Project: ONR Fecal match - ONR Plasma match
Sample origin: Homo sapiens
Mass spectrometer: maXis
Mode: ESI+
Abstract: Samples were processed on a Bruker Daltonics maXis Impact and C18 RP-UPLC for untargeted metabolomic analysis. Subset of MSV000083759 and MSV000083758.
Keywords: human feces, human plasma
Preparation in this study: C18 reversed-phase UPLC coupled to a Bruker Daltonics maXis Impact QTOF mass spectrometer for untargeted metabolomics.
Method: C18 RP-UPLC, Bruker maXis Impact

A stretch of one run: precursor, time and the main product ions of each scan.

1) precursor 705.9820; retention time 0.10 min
705.9776 = 450
685.9741 = 53
645.0121 = 175
644.0089 = 999
622.0290 = 114
602.0262 = 170

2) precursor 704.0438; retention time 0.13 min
685.9763 = 53
645.0186 = 167
644.0102 = 999
602.0305 = 115

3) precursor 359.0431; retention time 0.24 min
359.0428 = 693
315.0530 = 80
301.0381 = 428
270.0509 = 107
269.0480 = 999
257.0490 = 157
255.0331 = 194
243.0312 = 74
226.0066 = 87
204.0227 = 224
199.9895 = 356
189.0609 = 80
146.0183 = 126
132.0028 = 266

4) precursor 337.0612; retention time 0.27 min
337.0604 = 999
279.0561 = 692
261.0458 = 139
247.0631 = 87
233.0506 = 186
217.0565 = 84
204.0236 = 690
203.0765 = 351
178.0081 = 301
175.0454 = 193
160.0336 = 87
146.0181 = 380
138.0523 = 113
132.0029 = 423

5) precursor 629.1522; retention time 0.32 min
393.0186 = 45
375.0075 = 61
338.0659 = 180
337.0619 = 999
331.0448 = 86
316.0836 = 22
315.0801 = 165
293.0979 = 37
247.0657 = 28
204.0238 = 35
169.0343 = 22
160.0596 = 51
154.9683 = 20

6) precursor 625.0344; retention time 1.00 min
623.0317 = 179
622.0287 = 999
558.0166 = 38
540.0058 = 111
477.9900 = 42
475.9942 = 28
455.9874 = 21
393.9706 = 24

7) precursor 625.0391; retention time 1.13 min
623.0322 = 177
622.0285 = 999
558.0176 = 36
540.0060 = 106
477.9888 = 40
475.9940 = 25
455.9882 = 22
393.9702 = 24

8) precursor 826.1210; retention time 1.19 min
624.0312 = 21
623.0327 = 186
622.0282 = 999
206.1002 = 21
205.0959 = 134
189.0725 = 31
188.0706 = 318
146.0595 = 32

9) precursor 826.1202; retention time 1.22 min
623.0315 = 147
622.0287 = 999
206.0984 = 23
205.0968 = 137
189.0718 = 38
188.0699 = 293
146.0592 = 25

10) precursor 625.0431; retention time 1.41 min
623.0319 = 181
622.0290 = 999
558.0170 = 35
540.0065 = 115
477.9895 = 44
475.9940 = 23
455.9872 = 21
393.9708 = 23

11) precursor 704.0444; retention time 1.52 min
685.9472 = 44
646.0126 = 43
645.0154 = 125
644.0108 = 999
622.0234 = 71
602.0220 = 145
582.0155 = 45
517.9996 = 41

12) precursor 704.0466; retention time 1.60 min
645.0158 = 72
644.0084 = 999
622.0424 = 44
602.0154 = 116
175.0347 = 40

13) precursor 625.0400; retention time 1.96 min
623.0320 = 183
622.0288 = 999
558.0169 = 34
540.0063 = 111
477.9887 = 41
475.9930 = 22
455.9868 = 23
393.9699 = 23

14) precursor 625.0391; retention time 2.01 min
623.0318 = 185
622.0288 = 999
558.0172 = 35
540.0056 = 114
477.9895 = 42
475.9943 = 26
455.9868 = 21
393.9716 = 23

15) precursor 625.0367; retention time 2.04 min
623.0313 = 181
622.0285 = 999
558.0159 = 38
540.0062 = 107
477.9892 = 41
475.9928 = 24
455.9873 = 21
393.9697 = 24

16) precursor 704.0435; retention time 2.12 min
646.0126 = 51
645.0096 = 119
644.0104 = 999
602.0265 = 170
582.0117 = 63

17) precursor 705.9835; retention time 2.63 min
705.9812 = 215
685.9642 = 48
645.0111 = 121
644.0101 = 999
622.0300 = 51
602.0151 = 136
582.0184 = 65

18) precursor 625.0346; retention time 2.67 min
623.0316 = 177
622.0289 = 999
558.0162 = 38
540.0059 = 114
477.9899 = 45
475.9937 = 20
455.9872 = 23
393.9710 = 24

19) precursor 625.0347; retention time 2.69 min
623.0329 = 173
622.0293 = 999
558.0172 = 32
540.0063 = 114
477.9900 = 43
475.9932 = 24
455.9877 = 23
393.9705 = 22

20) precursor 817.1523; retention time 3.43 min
644.0120 = 229
198.1373 = 44
197.1328 = 151
197.0775 = 104
196.1294 = 999
195.1000 = 56

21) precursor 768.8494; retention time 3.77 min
768.8513 = 411
759.4219 = 191
758.4157 = 558
646.3331 = 379
645.3303 = 999
574.2938 = 683
460.1720 = 190
446.1520 = 188
445.2520 = 811
313.1134 = 235
274.1033 = 526
187.0697 = 770
159.0767 = 265
141.0623 = 237

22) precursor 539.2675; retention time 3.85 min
539.2672 = 999
483.2741 = 12
482.2674 = 47
481.2624 = 140
445.2544 = 10
135.0017 = 13

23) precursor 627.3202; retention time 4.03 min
627.3189 = 999
625.0375 = 119
624.0345 = 729
623.0334 = 40
570.3110 = 27
569.3174 = 68
543.0163 = 17
542.0099 = 76
541.0167 = 28
479.9973 = 18
477.9924 = 24
417.9765 = 18
395.9715 = 16
311.9547 = 15

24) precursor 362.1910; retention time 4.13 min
362.1908 = 999
267.1759 = 106
233.0723 = 90
218.1543 = 85
207.0546 = 82
159.1141 = 85
90.9769 = 96

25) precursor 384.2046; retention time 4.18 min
384.2047 = 999
381.7029 = 48
360.2483 = 38
313.1987 = 43
89.0572 = 55

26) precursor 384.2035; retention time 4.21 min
384.2018 = 999
331.1747 = 106
313.2035 = 220
295.1964 = 188
240.1292 = 96
133.0851 = 113
89.0603 = 97

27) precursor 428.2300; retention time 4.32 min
428.2303 = 999
365.1442 = 56
246.1492 = 42
233.0791 = 56
177.1149 = 63
133.0861 = 50

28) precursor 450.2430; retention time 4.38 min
450.2417 = 999
448.2013 = 34
447.7374 = 55
447.2376 = 59
304.1907 = 31
288.1960 = 41
133.0820 = 36
89.0602 = 32

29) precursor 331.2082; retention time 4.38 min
331.2090 = 999
329.1946 = 75
256.1165 = 18
255.1124 = 109
241.1025 = 10
240.0865 = 12
227.1158 = 18
210.0890 = 19

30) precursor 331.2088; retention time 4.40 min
331.2086 = 999
329.1921 = 124
329.0776 = 12
283.1064 = 12
255.1138 = 63
240.1026 = 14
227.0832 = 14
184.0431 = 12

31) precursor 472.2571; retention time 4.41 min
472.2559 = 999
470.2484 = 18
469.7497 = 28
469.2464 = 49
452.2637 = 13
291.2165 = 7
290.2115 = 24
233.0754 = 8
133.0857 = 34
89.0594 = 18

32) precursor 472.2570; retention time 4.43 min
472.2557 = 999
469.7476 = 34
142.9401 = 24
133.0860 = 23

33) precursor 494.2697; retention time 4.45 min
494.2693 = 999
492.2906 = 27
491.7623 = 14
491.2643 = 35
469.2490 = 7
332.2216 = 18
320.1317 = 8
277.0918 = 9
233.0677 = 8
177.1140 = 12
166.0887 = 15
144.0754 = 8
133.0853 = 13
89.0606 = 22

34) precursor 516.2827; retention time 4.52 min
516.2833 = 999
514.2761 = 22
513.7737 = 24
513.2742 = 34
513.1883 = 22
472.2533 = 31
177.1110 = 27
144.0794 = 24
133.0871 = 24
89.0588 = 72

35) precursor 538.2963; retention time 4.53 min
538.2961 = 999
536.2901 = 15
535.7879 = 20
535.2872 = 28
221.1360 = 8
188.1017 = 5
177.1127 = 14
144.0775 = 9
133.0849 = 27
89.0607 = 6

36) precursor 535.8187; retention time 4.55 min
144.0749 = 440
133.0846 = 999
89.0588 = 634

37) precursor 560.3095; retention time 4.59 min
560.3087 = 999
557.7966 = 19
557.3023 = 33
387.2112 = 31
199.0262 = 17
149.1333 = 15
144.0769 = 42
133.0845 = 43
89.0594 = 25
87.0498 = 14

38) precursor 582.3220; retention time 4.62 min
582.3226 = 999
580.3239 = 6
579.8165 = 8
579.3152 = 16
558.0132 = 7
475.9928 = 9
349.1853 = 7
265.0720 = 6
188.1038 = 7
177.1110 = 15
166.0894 = 15
144.0785 = 9
133.0835 = 16
89.0586 = 14

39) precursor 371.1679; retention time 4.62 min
371.1674 = 999
355.9594 = 40
308.9841 = 34
271.9338 = 40
247.9273 = 61

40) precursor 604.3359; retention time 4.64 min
604.3351 = 999
601.8274 = 9
601.3230 = 20
575.2488 = 6
177.1094 = 14
166.0900 = 17
144.0754 = 13
133.0864 = 16
89.0578 = 6

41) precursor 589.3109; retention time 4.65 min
589.3105 = 999
560.8065 = 36
560.3076 = 57
558.0134 = 43
417.1469 = 38
221.1360 = 63
134.0907 = 42
133.0860 = 136
89.0598 = 96

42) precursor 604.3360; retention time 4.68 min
604.3297 = 999
601.3118 = 55
299.1351 = 69
195.0929 = 50
177.1098 = 62
155.0969 = 68
144.0750 = 68
133.0853 = 330
124.0798 = 99
102.0660 = 53
89.0595 = 122

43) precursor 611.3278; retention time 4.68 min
611.3239 = 999
582.8180 = 54
582.3163 = 31
255.0511 = 31
177.1131 = 46
146.0937 = 27
144.0756 = 32
133.0872 = 97
89.0591 = 59

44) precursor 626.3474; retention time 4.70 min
626.3452 = 82
624.0339 = 285
623.0307 = 999
622.0312 = 46
559.0190 = 28
541.0089 = 107
540.0067 = 34
478.9902 = 32
477.9912 = 23

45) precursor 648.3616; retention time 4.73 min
648.3608 = 999
645.3552 = 40
645.0159 = 42
89.0606 = 58

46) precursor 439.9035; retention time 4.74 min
438.2847 = 999
437.2177 = 39
421.2785 = 39
420.2735 = 47
341.2361 = 46
292.2268 = 140
276.2195 = 46
275.2189 = 173
274.2173 = 898
246.2245 = 68
149.0980 = 38
133.0833 = 39
129.0515 = 38
89.0609 = 40

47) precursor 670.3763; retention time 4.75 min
670.3766 = 999
667.8656 = 27
667.3693 = 46
623.0256 = 31
622.0310 = 89
177.1102 = 33
166.0899 = 29
133.0867 = 37

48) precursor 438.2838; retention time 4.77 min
438.2856 = 999
436.2641 = 52
418.2572 = 49
292.2282 = 110
275.2194 = 91
274.2176 = 415

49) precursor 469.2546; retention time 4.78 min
469.2510 = 999
467.2456 = 264
450.2835 = 291
277.0982 = 230
233.0700 = 264
163.0261 = 281
144.0751 = 213

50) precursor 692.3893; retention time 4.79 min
692.3879 = 999
133.0855 = 65

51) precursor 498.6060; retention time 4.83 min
498.6044 = 999
496.9328 = 180
496.6017 = 210
460.2326 = 92
233.0697 = 106
177.1125 = 100
144.0747 = 92
142.9369 = 317
129.0531 = 110
89.0583 = 105

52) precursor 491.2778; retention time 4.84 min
489.3024 = 412
489.2607 = 263
488.9303 = 231
488.2921 = 549
474.2893 = 301
413.2687 = 292
346.2396 = 999
209.0443 = 260
166.0858 = 222
133.0876 = 470

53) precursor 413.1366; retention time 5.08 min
282.1458 = 78
254.1934 = 32
253.1968 = 139
214.1704 = 61
213.1624 = 148
198.1365 = 46
197.1317 = 34
181.1017 = 38
174.1474 = 145
157.0994 = 38
156.1381 = 49
144.9329 = 35
142.9376 = 999
91.0545 = 50

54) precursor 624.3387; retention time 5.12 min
622.0288 = 999
558.0168 = 39
540.0062 = 118
477.9897 = 42
475.9939 = 25
455.9874 = 24
393.9706 = 26

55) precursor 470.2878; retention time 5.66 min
470.2863 = 999
395.2589 = 54

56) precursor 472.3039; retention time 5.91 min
472.3058 = 999
454.2880 = 122
355.2484 = 71
109.1016 = 53

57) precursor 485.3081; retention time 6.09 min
485.3080 = 999
483.2940 = 200

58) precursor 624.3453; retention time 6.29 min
622.0288 = 999
558.0163 = 34
540.0059 = 114
477.9888 = 42
475.9941 = 20

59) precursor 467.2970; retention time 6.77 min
467.2972 = 999
465.2831 = 115
351.1931 = 35
337.2039 = 38

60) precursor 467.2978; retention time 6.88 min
467.2977 = 999
465.2821 = 118

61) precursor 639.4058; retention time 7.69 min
639.4100 = 999
385.1740 = 67
353.2682 = 81
309.1744 = 75

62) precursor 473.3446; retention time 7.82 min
473.3426 = 999
343.2253 = 28
337.2043 = 32
231.0857 = 36
140.0370 = 564

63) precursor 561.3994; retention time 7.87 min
561.3972 = 999
561.3345 = 31

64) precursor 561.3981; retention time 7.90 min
561.3968 = 999
559.3856 = 104
318.2028 = 54
235.1321 = 57
80.9476 = 57

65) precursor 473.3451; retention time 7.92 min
473.3440 = 999
395.1622 = 33
343.2231 = 42
337.2071 = 33

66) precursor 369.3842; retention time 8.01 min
369.3874 = 109
325.3305 = 247
324.3277 = 999

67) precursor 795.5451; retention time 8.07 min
795.5453 = 999
793.4919 = 57
80.9468 = 53

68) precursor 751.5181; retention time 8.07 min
751.5199 = 999
343.2234 = 32

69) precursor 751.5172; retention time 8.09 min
751.5176 = 999

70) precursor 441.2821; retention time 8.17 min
441.2825 = 999
377.3423 = 31
361.3077 = 19
311.1861 = 26

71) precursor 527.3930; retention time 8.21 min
527.3918 = 999
525.8502 = 82
525.3470 = 67
267.0899 = 21

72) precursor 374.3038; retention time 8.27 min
374.3019 = 999
166.0836 = 67
138.9035 = 73
120.0794 = 212
80.9494 = 52

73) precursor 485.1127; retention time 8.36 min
485.1107 = 321
451.3075 = 58
431.2325 = 153
376.1762 = 184
375.1698 = 999
320.1113 = 130
319.1097 = 788
281.2464 = 49
264.0505 = 58
263.0460 = 462
153.1290 = 146
135.1179 = 62
107.0868 = 51
80.9474 = 62

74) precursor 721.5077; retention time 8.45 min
721.5084 = 999
531.2593 = 43

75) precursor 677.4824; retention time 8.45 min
677.4828 = 999
196.8635 = 37
82.9456 = 31

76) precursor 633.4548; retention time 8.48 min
633.4547 = 999
631.4410 = 24

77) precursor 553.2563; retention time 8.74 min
553.2556 = 999
551.6329 = 263
550.6293 = 672
419.1747 = 52
361.2273 = 56
135.0016 = 47

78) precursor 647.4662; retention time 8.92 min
647.4709 = 999
645.4351 = 61
644.0057 = 54
535.3397 = 50
359.2109 = 79
329.1763 = 48
301.2167 = 47

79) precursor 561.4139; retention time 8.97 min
561.4125 = 999
559.5145 = 30
559.4188 = 541
544.4022 = 23
543.4001 = 18
339.2414 = 22
337.2321 = 32
310.3098 = 21
301.2057 = 18
282.2742 = 17
123.0434 = 30

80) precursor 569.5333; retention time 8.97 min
569.5334 = 999
566.6282 = 91
552.5285 = 104
551.5214 = 96
536.3374 = 144
535.3339 = 826
533.3187 = 60
513.2913 = 63
317.2494 = 148
311.2897 = 65
184.8905 = 70
140.0673 = 68
117.0726 = 79
77.0045 = 80

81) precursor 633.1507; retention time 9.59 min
633.1493 = 999
358.0677 = 23
357.0670 = 67
356.0697 = 34
355.0719 = 29
301.0587 = 28
299.0660 = 20
287.0064 = 24
283.0500 = 16
266.9983 = 17
225.0596 = 22
225.0426 = 19
224.0640 = 18
223.0643 = 27

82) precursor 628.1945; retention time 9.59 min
371.0987 = 185
359.0284 = 125
357.0648 = 174
356.0694 = 378
355.0702 = 999
341.0162 = 128
299.0626 = 328
285.0084 = 263
281.0490 = 236
266.9993 = 200
225.0451 = 145
224.0647 = 110
223.0636 = 509
149.0436 = 102

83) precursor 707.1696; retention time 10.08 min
707.1686 = 999
373.0954 = 19
371.1016 = 16
361.0218 = 17
359.0266 = 22
358.0670 = 20
357.0681 = 67
356.0702 = 40
355.0697 = 55
343.0156 = 24
341.0166 = 20
287.0042 = 16
225.0458 = 18
223.0643 = 29

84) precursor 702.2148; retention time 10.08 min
429.0901 = 246
371.1007 = 312
359.0303 = 270
357.0682 = 180
356.0697 = 383
355.0707 = 999
341.0184 = 265
300.0620 = 123
299.0612 = 320
285.0106 = 216
281.0515 = 278
266.9972 = 143
225.0450 = 129
223.0645 = 435

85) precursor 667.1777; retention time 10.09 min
429.0878 = 363
360.0289 = 565
359.0295 = 999
355.0694 = 420
343.0150 = 200
342.0195 = 349
341.0172 = 789
299.0605 = 177
285.0117 = 229
266.9971 = 192
239.0935 = 216
225.0419 = 304
221.0845 = 308
149.0431 = 280

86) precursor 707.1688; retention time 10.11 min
707.1708 = 999
431.0881 = 29
359.0290 = 34
357.0701 = 62
356.0703 = 37
355.0684 = 48
301.0591 = 32
299.0623 = 45
281.0504 = 34
225.0666 = 25
225.0400 = 35
224.0637 = 22
223.0622 = 38
184.8880 = 21

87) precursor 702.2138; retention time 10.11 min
430.0854 = 91
429.0882 = 204
371.1025 = 249
359.0296 = 271
357.0677 = 171
356.0688 = 294
355.0693 = 999
341.0158 = 173
299.0625 = 305
285.0077 = 168
281.0521 = 135
266.9984 = 177
225.0445 = 94
223.0637 = 436

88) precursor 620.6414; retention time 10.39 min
558.0168 = 282
541.0101 = 103
540.0059 = 999
478.9902 = 53
477.9887 = 373
475.9948 = 192
457.9835 = 61
455.9879 = 179
415.9721 = 149
413.9762 = 97
393.9712 = 203
351.9586 = 74
331.9540 = 104
289.9423 = 76

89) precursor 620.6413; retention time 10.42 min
558.0173 = 307
541.0084 = 117
540.0060 = 999
477.9894 = 370
475.9933 = 198
457.9834 = 56
455.9881 = 187
415.9718 = 126
413.9771 = 117
393.9699 = 194
353.9554 = 54
351.9608 = 80
331.9541 = 105
289.9440 = 67

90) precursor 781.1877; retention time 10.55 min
781.1865 = 999
373.1015 = 26
372.1010 = 29
361.0252 = 32
359.0302 = 25
357.0692 = 44
356.0700 = 43
355.0695 = 105
341.0181 = 30
299.0591 = 24
285.0109 = 32
281.0498 = 22
267.0000 = 22
223.0643 = 48

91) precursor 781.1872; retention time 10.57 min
781.1865 = 999
373.0972 = 27
372.1002 = 34
371.1062 = 21
359.0324 = 24
358.0654 = 22
357.0688 = 70
356.0736 = 59
355.0702 = 104
341.0155 = 28
301.0641 = 42
299.0617 = 40
285.0095 = 24
223.0631 = 60
